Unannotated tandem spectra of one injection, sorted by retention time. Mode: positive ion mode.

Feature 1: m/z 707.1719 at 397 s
Mass	Relative intensity
707.1678	100
629.4814	5
527.0576	5
486.3079	4
484.8917	5
431.2910	5
392.8355	4
336.9285	5
248.0859	5
242.9334	5
226.9529	9
195.0165	4
174.9568	5
106.9520	4

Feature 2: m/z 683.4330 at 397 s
Mass	Relative intensity
683.4333	100
681.8168	10
446.9744	8
359.0256	11
355.0758	10
345.2483	7
343.2250	8
299.0503	13
295.2921	7
226.8824	8
225.0462	9
216.9351	9
198.9175	7
91.0605	12

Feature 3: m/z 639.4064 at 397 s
Mass	Relative intensity
639.4068	100
636.3935	6
536.1677	5
501.0728	5
434.0139	8
311.3021	7
291.1942	6
229.1005	7
226.8780	7
223.1220	7
200.9501	5
199.0948	9
162.9074	6
155.0660	5

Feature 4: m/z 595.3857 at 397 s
Mass	Relative intensity
595.3804	100
503.0598	5
409.1127	6
360.8610	7
350.8257	6
321.8652	5
320.8646	7
281.2567	5
253.8712	4
252.8839	12
232.1916	6
200.9543	8
129.9902	5
90.9772	5

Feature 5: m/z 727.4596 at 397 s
Mass	Relative intensity
727.4615	100
608.8730	9
521.3074	9
464.3820	9
461.2368	11
458.9567	9
389.8505	9
351.0507	9
320.8714	10
308.8304	8
217.1604	11
200.9530	8
190.9226	8
158.9634	8

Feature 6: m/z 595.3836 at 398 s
Mass	Relative intensity
595.3787	100
561.9977	5
446.2632	5
320.8675	12
312.3212	10
284.8458	5
252.8777	8
246.9979	7
202.9026	5
190.9331	5
184.8918	24
165.0540	6
158.9590	5
121.1017	6

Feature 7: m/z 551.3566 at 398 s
Mass	Relative intensity
551.3564	100
549.2512	12
548.4993	6
548.2727	9
505.2537	6
426.2223	10
345.2364	16
323.1400	12
310.9295	8
256.2632	7
252.8848	7
245.0171	14
158.9648	12
140.0656	6

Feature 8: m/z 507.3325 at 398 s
Mass	Relative intensity
507.3281	100
451.2787	7
437.2794	8
421.2139	7
381.1866	8
363.2158	8
348.2179	14
346.7910	7
321.1675	10
242.8436	9
190.0461	7
184.8866	12
135.0050	7
121.0288	7

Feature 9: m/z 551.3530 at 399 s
Mass	Relative intensity
551.3545	100
549.3431	10
505.2404	9
465.2626	9
439.1089	7
418.9946	8
408.2347	7
383.2397	8
377.7191	8
345.2361	8
345.1838	12
344.2228	8
213.0099	7
193.1190	7

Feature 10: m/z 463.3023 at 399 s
Mass	Relative intensity
463.3076	100
460.8162	9
445.3403	8
395.2153	8
378.2034	10
377.3884	7
284.8178	9
260.0593	6
255.7855	7
252.8743	10
184.8884	22
180.0728	8
171.0625	11
158.9701	9

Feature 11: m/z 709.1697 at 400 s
Mass	Relative intensity
709.1625	100
707.4925	29
707.1695	80
705.3610	9
438.1944	21
437.2054	10
366.8727	10
362.8215	8
336.9170	13
226.9528	41
200.9520	20
192.0795	9
158.9643	8
90.9758	10

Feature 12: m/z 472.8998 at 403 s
Mass	Relative intensity
471.0721	9
468.2415	8
385.2357	9
320.0624	8
294.1686	10
284.8108	9
235.9867	10
211.1458	8
200.9536	100
158.9665	10
132.9896	9
85.0305	9
82.9448	9
80.9487	10

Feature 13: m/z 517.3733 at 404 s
Mass	Relative intensity
517.3702	100
444.9409	7
352.1789	10
299.0344	9
285.2836	13
284.2592	8
283.2642	8
229.2338	10
225.8714	8
209.0758	8
199.1463	9
184.8945	8
181.0610	8
83.0611	11

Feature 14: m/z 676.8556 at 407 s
Mass	Relative intensity
629.2872	5
615.1010	7
389.2378	7
358.8405	6
343.2302	7
339.1562	6
336.9262	24
310.9360	9
226.9526	6
200.9568	100
172.0843	8
158.9678	7
127.0761	5
90.9742	6

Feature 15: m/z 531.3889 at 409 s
Mass	Relative intensity
531.3837	100
490.2606	6
395.2842	5
283.2658	8
267.1927	7
194.7831	7
190.9241	7
173.1423	8
158.9633	19
146.9126	5
140.0707	5
111.0531	7
95.0852	6
90.9796	20

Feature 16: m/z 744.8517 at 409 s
Mass	Relative intensity
741.4737	8
549.3563	9
500.1711	10
497.3913	10
484.8642	9
446.9019	9
404.8411	14
377.2480	9
336.9278	26
264.9372	16
252.8856	10
200.9530	100
83.0596	13
80.9544	12

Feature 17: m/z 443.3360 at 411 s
Mass	Relative intensity
443.3339	100
398.2771	7
289.0600	5
283.2648	7
273.1842	7
264.9263	8
263.1185	4
252.8800	4
242.8545	4
209.0184	8
191.1096	5
175.0377	9
158.9685	10
128.9556	11

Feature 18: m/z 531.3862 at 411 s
Mass	Relative intensity
531.3892	100
385.0871	5
329.2196	6
326.9940	7
311.2878	9
290.2563	5
283.2506	7
271.1189	5
226.9518	5
224.8809	5
200.9586	6
181.0966	6
158.9655	34
90.9846	8

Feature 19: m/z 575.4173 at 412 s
Mass	Relative intensity
575.4135	100
573.8286	7
573.4158	6
558.2013	6
513.2022	9
437.2534	12
414.7698	6
408.2138	7
346.7968	6
346.7484	8
321.1530	9
200.9511	12
184.8912	20
90.9778	6

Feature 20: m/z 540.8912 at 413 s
Mass	Relative intensity
312.3010	7
311.2978	25
284.2938	25
283.2644	28
269.0384	7
257.2632	14
256.2680	27
252.8792	15
226.8723	5
201.9576	7
200.9527	100
184.8888	7
97.1001	5
90.9760	9

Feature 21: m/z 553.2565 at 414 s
Mass	Relative intensity
553.2583	100
551.6291	14
551.3627	5
550.6294	24
438.2799	5
422.2449	7
374.1011	5
372.1878	7
299.3394	7
263.1242	7
182.8987	6
158.9596	8
128.9508	5
90.9771	14

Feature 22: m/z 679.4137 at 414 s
Mass	Relative intensity
679.4172	40
677.4524	8
677.4046	5
420.8102	5
407.2805	5
371.1772	6
336.9274	13
324.8729	7
270.9774	5
243.0246	5
226.9545	9
200.9521	100
200.9063	5
158.9651	17

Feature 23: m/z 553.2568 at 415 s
Mass	Relative intensity
553.2562	100
551.6363	7
550.6267	13
495.2299	2
420.1943	2
419.1800	3
404.2041	2
268.2938	2
216.9253	2
202.9012	2
158.9635	2
149.1354	2
140.9636	2
90.9773	3

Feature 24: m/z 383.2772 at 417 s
Mass	Relative intensity
383.2788	100
323.3844	4
320.1700	7
267.1170	6
259.1253	6
225.0753	8
197.0307	6
121.1031	7
96.0390	10
80.9488	8

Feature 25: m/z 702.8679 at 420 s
Mass	Relative intensity
437.2142	6
373.1685	5
362.9311	18
362.8492	5
315.3156	5
294.9375	9
256.9746	6
227.9591	9
226.9511	100
200.9537	5
165.8560	6
159.9738	5
158.9635	24
90.9779	14

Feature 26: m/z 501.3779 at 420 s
Mass	Relative intensity
501.3779	100
455.8932	5
430.9731	5
255.2330	6
253.8682	7
252.8780	23
231.0687	5
226.9530	42
185.8879	4
184.8881	29
167.1518	8
159.9669	4
158.9634	42
90.9770	66

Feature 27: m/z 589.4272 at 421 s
Mass	Relative intensity
589.4360	100
587.5467	16
587.3787	16
586.4551	12
348.1671	11
321.8623	12
320.8580	21
252.8773	86
250.8775	14
250.1799	13
184.8926	44
177.0875	13
169.0556	13
140.9597	19

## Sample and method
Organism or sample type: Cutibacterium acnes
Acquired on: maXis
Run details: time: 72 h anaerobic incubation; material: bacterial culture; medium: reinforced clostridial medium with bile salts; method: polar C18 reverse phase, positive ESI, maXis Q-ToF; strain: Propionibacterium acnes HL025PA1; extract: methanol
Data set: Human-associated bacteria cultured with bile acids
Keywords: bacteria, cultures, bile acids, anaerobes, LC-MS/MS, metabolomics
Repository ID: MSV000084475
